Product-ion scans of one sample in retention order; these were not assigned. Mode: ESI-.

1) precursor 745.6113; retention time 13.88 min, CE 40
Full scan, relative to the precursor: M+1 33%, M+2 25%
710.680	242
699.607	356
600.673	220
156.930	254
126.044	194
110.973	215
66.056	192
61.987	999

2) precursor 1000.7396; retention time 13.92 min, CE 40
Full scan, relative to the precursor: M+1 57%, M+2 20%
1000.743	999
959.185	75
397.837	59
327.374	55
327.233	749
300.930	66
283.243	182
255.233	577
103.877	61
78.958	291

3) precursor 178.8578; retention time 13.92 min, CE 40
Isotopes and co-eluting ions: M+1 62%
178.858	999
166.051	9
162.892	134
161.885	263
159.005	18
158.986	10
151.050	9
134.987	30
130.992	24
116.920	21
92.994	52
90.997	31
70.015	15

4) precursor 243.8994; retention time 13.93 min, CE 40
243.900	167
197.906	188
159.893	48
61.987	999

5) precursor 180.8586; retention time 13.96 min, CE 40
180.858	999
164.895	37
163.887	95
161.002	28
160.986	14
140.995	16
139.075	12
136.982	41
132.990	20
108.990	13
94.992	12
92.993	32
79.956	41
68.994	32

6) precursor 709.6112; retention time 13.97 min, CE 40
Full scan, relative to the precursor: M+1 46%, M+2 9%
61.987	999

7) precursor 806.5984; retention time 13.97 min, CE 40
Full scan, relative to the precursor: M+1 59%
158.975	258
116.927	34
115.919	999

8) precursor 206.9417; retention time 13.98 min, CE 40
206.942	152
186.998	81
174.860	823
166.992	77
164.895	999
162.982	76
160.885	285
148.899	49
143.049	65
118.992	83
116.994	72
92.994	46
79.956	35

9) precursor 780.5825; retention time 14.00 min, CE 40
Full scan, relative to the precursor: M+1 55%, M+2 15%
727.323	36
681.445	36
158.974	326
115.919	999

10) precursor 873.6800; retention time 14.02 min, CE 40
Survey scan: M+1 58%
813.692	56
78.958	104
61.987	999

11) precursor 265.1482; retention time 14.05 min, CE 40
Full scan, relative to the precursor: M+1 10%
265.148	758
244.985	65
224.997	31
216.990	100
178.992	68
176.996	43
96.959	999
68.994	39

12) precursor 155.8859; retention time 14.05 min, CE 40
155.886	999
139.891	96
114.054	10
104.993	11
86.024	11
84.044	66
58.028	43
51.960	10

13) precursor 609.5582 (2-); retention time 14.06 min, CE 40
860.830	713
563.552	999
439.760	639
346.450	698
214.071	661
157.545	552
135.265	652
125.721	606
116.137	590
102.394	548
93.768	532
87.027	616

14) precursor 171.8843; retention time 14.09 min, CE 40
171.883	58
154.086	204
130.086	905
128.107	306
125.891	999
112.075	233
61.987	781
58.028	431

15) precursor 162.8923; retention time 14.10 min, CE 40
162.893	999
145.890	68
142.992	47
121.040	7
119.049	7
118.992	24
116.919	38
114.999	8
94.993	7
92.994	86
91.018	8
79.956	6
68.994	11

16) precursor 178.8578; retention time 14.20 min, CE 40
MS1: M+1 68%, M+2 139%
178.858	999
162.893	184
161.885	343
159.006	15
158.986	18
142.949	12
138.998	15
134.987	56
130.992	35
116.920	24
111.004	14
106.924	13
92.994	62
90.997	46

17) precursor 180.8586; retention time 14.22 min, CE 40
180.858	999
164.895	47
163.887	89
161.001	21
160.986	9
140.995	16
136.983	65
132.990	22
116.995	7
115.919	13
94.993	10
92.992	55
79.956	37
68.994	22

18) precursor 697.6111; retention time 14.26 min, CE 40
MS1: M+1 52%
61.987	999

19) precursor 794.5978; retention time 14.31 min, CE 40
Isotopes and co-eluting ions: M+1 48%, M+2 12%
779.597	210
384.048	209
139.136	164
115.919	999

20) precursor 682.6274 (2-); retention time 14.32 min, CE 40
1209.397	150
901.548	170
856.766	161
636.624	999
581.820	175
407.678	158
380.386	137
379.381	130
290.584	136
263.898	153
180.666	146
104.330	154

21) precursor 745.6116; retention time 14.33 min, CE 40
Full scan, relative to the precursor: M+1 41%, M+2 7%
699.607	999
456.788	434
211.159	437
64.944	464

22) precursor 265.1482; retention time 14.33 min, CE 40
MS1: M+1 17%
265.148	643
244.985	50
216.989	50
178.992	32
96.959	999

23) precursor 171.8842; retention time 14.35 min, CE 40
171.884	67
154.086	118
130.086	459
128.107	136
125.891	999
112.076	114
61.987	705
58.028	210

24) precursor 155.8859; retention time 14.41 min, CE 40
155.886	999
139.891	97
123.031	11
96.044	12
86.023	12
85.028	19
84.044	81
58.028	45
50.906	11

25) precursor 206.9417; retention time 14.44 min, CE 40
206.942	129
186.999	79
174.860	864
171.881	34
166.992	56
164.895	999
162.982	96
160.885	343
148.899	31
143.049	50
118.992	101
116.994	70
92.994	44

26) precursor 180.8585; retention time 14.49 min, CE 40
180.858	999
164.895	53
163.887	83
161.001	16
160.985	10
140.995	9
139.075	7
136.982	46
132.989	17
115.919	8
94.993	8
92.992	37
79.956	26
68.994	24

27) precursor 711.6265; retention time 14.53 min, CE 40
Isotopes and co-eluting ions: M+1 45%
61.987	999

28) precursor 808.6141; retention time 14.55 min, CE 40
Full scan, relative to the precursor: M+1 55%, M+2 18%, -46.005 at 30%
754.865	33
158.974	231
116.927	53
115.919	999

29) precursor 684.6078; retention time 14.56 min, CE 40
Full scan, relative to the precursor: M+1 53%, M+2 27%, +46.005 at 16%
682.295	976
627.847	999
548.130	998
427.197	755
278.157	813
131.987	831

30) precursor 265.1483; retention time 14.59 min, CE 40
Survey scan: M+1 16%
265.148	662
244.985	55
224.998	33
216.990	79
178.991	43
128.994	37
96.959	999
79.956	33

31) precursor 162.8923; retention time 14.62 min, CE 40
162.893	999
145.889	71
142.992	58
121.040	8
119.049	6
118.992	27
116.920	49
114.999	7
94.992	5
92.994	108
91.017	8
79.956	7
68.994	15

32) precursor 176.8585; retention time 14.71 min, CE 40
176.858	999
160.892	34
159.884	45
156.989	5
144.890	5
141.867	7
128.995	6
115.919	15
113.001	6
92.994	36

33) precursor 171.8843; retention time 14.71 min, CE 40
171.884	67
154.086	156
136.862	38
134.864	34
130.086	595
128.107	193
125.891	999
112.075	160
61.987	684
58.028	305

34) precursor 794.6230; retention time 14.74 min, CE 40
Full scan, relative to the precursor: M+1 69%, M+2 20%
794.626	999
779.600	883
502.927	84
437.860	70
249.109	115
248.107	146
233.082	329
219.066	889
218.058	177
204.042	152
203.035	100
191.070	94
191.035	83
167.035	85

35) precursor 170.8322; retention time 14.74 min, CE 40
170.832	999
155.861	20
151.000	22
142.991	90
127.075	29
125.891	26
124.893	50
120.989	42
104.995	130
102.999	23
92.994	122
69.084	62
69.080	18
61.987	332

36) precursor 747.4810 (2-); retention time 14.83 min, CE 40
423.328	80
416.231	44
415.227	197
328.237	33
327.232	122
283.243	45
280.236	220
279.233	999
152.995	210

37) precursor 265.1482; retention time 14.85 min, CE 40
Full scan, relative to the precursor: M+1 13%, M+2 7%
265.148	648
244.983	65
224.997	34
216.989	69
96.959	999

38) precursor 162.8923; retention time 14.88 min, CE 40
162.893	999
145.890	60
142.992	61
119.049	8
118.992	26
116.920	20
114.999	6
94.992	8
92.994	137
91.018	12
68.994	18

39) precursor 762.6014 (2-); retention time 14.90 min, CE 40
1458.851	833
1425.658	951
1356.764	999
1244.290	732
1215.556	848
145.582	712
109.090	645

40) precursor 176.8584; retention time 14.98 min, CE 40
176.858	999
160.892	87
159.884	184
137.002	14
128.994	23
115.920	31
113.001	42
92.994	230
71.077	11

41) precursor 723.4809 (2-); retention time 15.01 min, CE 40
416.230	38
415.227	137
280.236	182
279.233	999
152.995	138

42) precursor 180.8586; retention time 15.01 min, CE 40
180.859	999
164.895	40
163.887	66
161.001	55
160.985	38
156.088	20
140.995	33
132.990	42
105.057	25
94.992	29
92.993	20
79.956	71
77.068	20
68.994	65

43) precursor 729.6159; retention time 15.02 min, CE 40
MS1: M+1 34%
291.233	954
173.005	999
165.074	888
115.098	907
54.941	822

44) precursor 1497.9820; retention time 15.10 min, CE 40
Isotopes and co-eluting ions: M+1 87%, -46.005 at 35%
1497.982	895
833.477	43
799.497	44
745.482	92
743.468	357
697.483	410
695.467	100
433.236	115
417.242	76
415.227	422
327.233	50
281.248	250
279.233	999
152.995	557

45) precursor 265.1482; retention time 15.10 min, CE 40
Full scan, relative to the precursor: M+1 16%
265.148	720
244.985	60
216.990	81
96.959	999
79.956	30

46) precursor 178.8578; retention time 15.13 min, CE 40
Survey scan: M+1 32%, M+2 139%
178.858	999
162.893	92
161.885	181
159.006	13
158.986	15
138.999	15
134.987	15
130.992	31
128.995	11
111.004	14
92.994	44
90.997	16
89.010	8

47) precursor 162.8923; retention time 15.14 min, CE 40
162.893	999
145.890	66
143.010	9
142.992	55
121.040	8
119.049	10
119.013	7
118.992	23
116.920	13
94.992	9
92.994	136
91.017	11
68.994	17
68.052	6

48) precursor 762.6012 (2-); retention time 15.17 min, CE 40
1385.351	999
1334.375	928
491.356	759
180.104	692
112.539	709

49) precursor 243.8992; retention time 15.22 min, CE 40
243.900	182
197.906	203
159.893	133
115.919	30
61.987	999

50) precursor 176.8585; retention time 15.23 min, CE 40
176.858	999
160.892	60
159.884	122
156.990	8
137.001	8
128.994	15
116.995	7
115.920	12
113.001	24
92.994	84
69.929	9

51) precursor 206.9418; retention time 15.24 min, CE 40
206.942	61
186.999	45
174.860	999
171.881	46
166.992	44
164.895	505
162.982	36
160.885	212
143.049	51
118.992	39
116.994	51
92.994	38

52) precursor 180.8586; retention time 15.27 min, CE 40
180.858	999
164.895	18
163.887	25
161.001	14
160.985	14
140.995	12
136.982	13
132.990	13
116.994	8
104.994	6
92.992	11
79.956	26
68.994	11
66.997	5

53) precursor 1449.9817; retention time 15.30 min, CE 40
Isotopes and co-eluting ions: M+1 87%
1449.983	923
833.477	43
831.461	48
753.509	39
751.494	43
697.483	418
695.468	412
433.237	99
417.242	48
415.227	353
281.248	223
279.233	999
152.995	446

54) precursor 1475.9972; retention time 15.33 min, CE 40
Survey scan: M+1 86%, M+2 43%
1475.997	794
859.498	39
831.464	44
779.527	34
723.500	340
697.490	38
695.468	360
443.261	41
433.236	101
415.227	333
307.264	206
279.233	999
152.995	449

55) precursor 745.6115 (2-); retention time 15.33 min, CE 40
1152.322	161
772.474	146
699.610	999
161.181	132
145.727	144

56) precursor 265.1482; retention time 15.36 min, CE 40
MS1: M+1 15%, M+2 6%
265.148	780
245.006	33
244.984	51
216.989	76
178.992	46
96.959	999

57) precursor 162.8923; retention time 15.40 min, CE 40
162.893	999
145.889	68
142.991	66
121.040	16
119.049	10
118.992	24
116.920	51
114.999	10
94.993	14
92.994	134
91.017	13
79.956	10
68.994	16
61.987	15

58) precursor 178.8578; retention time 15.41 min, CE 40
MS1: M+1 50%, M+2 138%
178.858	999
162.893	38
161.885	77
159.005	6
151.076	7
138.998	6
134.986	13
130.991	16
116.920	10
92.994	19
90.997	9
58.028	5

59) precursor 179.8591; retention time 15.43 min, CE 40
179.858	999
136.076	14
135.055	7
70.013	8

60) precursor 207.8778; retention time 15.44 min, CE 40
207.878	151
161.885	999

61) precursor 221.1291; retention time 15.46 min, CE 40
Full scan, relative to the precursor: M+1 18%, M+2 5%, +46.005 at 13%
221.130	428
200.998	126
188.887	235
180.991	101
177.034	115
176.107	757
174.880	205
160.892	999
159.884	447
154.992	247
144.897	853
136.076	965
94.065	505
61.987	624

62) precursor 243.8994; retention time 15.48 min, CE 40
243.900	183
197.906	202
159.893	44
61.987	999

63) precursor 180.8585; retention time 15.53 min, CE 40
180.858	999
164.894	18
163.887	43
161.001	14
140.995	11
136.982	18
132.989	11
92.993	16
79.956	25
68.994	15

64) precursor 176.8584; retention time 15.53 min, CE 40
176.858	999
162.042	9
160.892	74
159.884	118
156.990	12
144.890	11
141.867	7
133.028	7
129.014	8
128.994	12
115.919	23
113.001	34
99.087	7
92.994	124

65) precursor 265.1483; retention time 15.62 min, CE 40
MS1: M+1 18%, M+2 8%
265.148	765
244.984	65
216.989	69
205.008	31
178.992	45
176.995	31
96.959	999

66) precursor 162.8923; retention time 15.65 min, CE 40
162.893	999
145.890	62
142.992	66
121.040	16
119.050	9
118.991	37
116.919	78
94.993	13
93.044	8
92.994	144
91.018	15
79.956	11
68.994	20
61.987	17

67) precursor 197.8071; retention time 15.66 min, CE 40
197.807	373
162.838	827
160.841	318
61.987	999

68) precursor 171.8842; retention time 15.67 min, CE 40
171.884	77
154.086	219
136.862	49
134.864	48
130.086	947
128.107	310
125.891	999
112.075	249
61.987	706
58.028	452

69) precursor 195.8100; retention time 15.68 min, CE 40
195.810	353
163.889	44
160.841	999
61.987	661

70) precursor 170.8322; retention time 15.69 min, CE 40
170.832	999
151.000	86
142.992	149
120.989	65
120.960	34
104.994	314
92.994	203
82.992	33
61.987	290

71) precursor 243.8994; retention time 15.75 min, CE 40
243.900	196
197.906	216
61.987	999

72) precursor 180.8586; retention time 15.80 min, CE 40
180.858	999
164.895	31
163.887	49
161.001	12
160.984	12
140.994	7
139.075	6
136.983	25
132.990	12
115.919	8
94.993	5
92.993	17
79.956	35
68.994	16

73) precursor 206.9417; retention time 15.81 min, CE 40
206.942	102
186.999	70
174.860	999
171.881	50
166.992	56
164.895	747
162.982	66
161.885	33
160.885	321
143.049	64
118.992	52
116.994	63
92.994	61

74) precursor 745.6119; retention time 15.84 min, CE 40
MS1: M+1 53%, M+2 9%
500.288	810
450.112	770
362.866	999
185.188	774
150.840	787
127.982	718
97.950	729
86.098	716
61.987	917

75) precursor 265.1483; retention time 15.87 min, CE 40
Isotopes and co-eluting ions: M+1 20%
265.148	805
244.985	55
224.997	41
216.989	66
204.991	32
178.992	43
156.990	30
96.959	999
79.956	39
68.994	34

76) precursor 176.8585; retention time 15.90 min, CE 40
176.858	999
160.892	45
159.885	75
157.009	8
149.915	5
141.867	18
137.001	6
134.006	6
128.995	12
115.919	24
113.001	13
109.008	6
92.994	90

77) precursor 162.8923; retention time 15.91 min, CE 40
162.893	999
145.889	61
142.992	66
121.040	15
119.048	6
118.991	21
116.920	71
114.999	9
94.992	7
92.994	138
91.018	11
79.956	9
68.994	15
61.987	14

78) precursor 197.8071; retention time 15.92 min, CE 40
197.807	494
162.838	999
160.841	380
61.987	911

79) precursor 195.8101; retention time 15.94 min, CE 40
195.810	333
163.889	37
160.841	999
61.987	455

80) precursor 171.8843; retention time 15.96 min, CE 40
171.884	66
154.086	215
136.861	36
134.864	46
130.086	879
128.107	261
125.891	999
112.075	222
61.987	717
58.028	418

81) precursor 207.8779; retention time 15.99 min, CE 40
207.878	110
161.885	999

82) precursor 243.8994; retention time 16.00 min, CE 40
243.900	195
197.906	207
115.919	31
61.987	999

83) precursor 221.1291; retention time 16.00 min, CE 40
221.130	255
188.887	142
180.991	91
176.107	439
174.879	329
161.893	97
160.892	572
159.884	333
154.991	262
144.897	429
136.076	518
133.044	68
94.065	186
61.987	999

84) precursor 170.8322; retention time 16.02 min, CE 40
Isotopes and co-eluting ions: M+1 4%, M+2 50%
170.832	999
151.000	24
142.991	78
124.893	31
120.990	43
104.994	168
102.999	17
95.857	17
92.994	118
82.992	25
69.982	25
61.987	287

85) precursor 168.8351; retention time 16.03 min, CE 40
168.835	999
149.001	69
128.995	234
128.071	60
125.096	46
125.021	31
120.990	85
116.071	40
102.054	47
92.994	121
68.994	45

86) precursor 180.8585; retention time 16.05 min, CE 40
180.858	999
164.895	11
163.887	22
161.001	11
160.986	5
140.995	7
136.982	13
132.989	6
94.993	6
92.993	10
79.956	15
68.994	11

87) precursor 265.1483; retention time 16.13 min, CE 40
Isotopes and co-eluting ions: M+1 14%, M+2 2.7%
265.148	690
244.985	42
216.989	59
178.992	31
96.959	999

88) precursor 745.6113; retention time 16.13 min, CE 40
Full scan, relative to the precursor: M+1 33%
699.604	999
365.049	765
303.811	588
281.070	605
220.190	518
141.953	645
105.871	554
78.887	570

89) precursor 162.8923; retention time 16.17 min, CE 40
162.893	999
145.889	64
142.991	46
135.044	6
121.039	12
119.049	9
118.991	26
116.920	43
114.999	7
94.992	11
92.994	116
79.956	9
68.994	9
61.987	9

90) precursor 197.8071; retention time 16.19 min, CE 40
197.807	535
162.838	999
160.841	404
61.987	709

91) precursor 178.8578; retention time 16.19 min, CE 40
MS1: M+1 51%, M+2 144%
178.858	999
177.067	6
162.893	72
161.885	150
159.005	8
158.988	7
138.999	10
134.987	17
130.992	17
121.028	7
116.920	15
111.004	8
92.995	39
90.997	12

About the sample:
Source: Mus musculus
Mass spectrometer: Thermo Q Exactive Plus Orbitrap
Method: negative ion mode, reversed phase C18
Treatment: transverse aortic constriction
Time: 8 weeks post-surgery
Genotype: hepatocyte-specific Fgf21 knockout (Alb-Cre)
Material: heart
Project: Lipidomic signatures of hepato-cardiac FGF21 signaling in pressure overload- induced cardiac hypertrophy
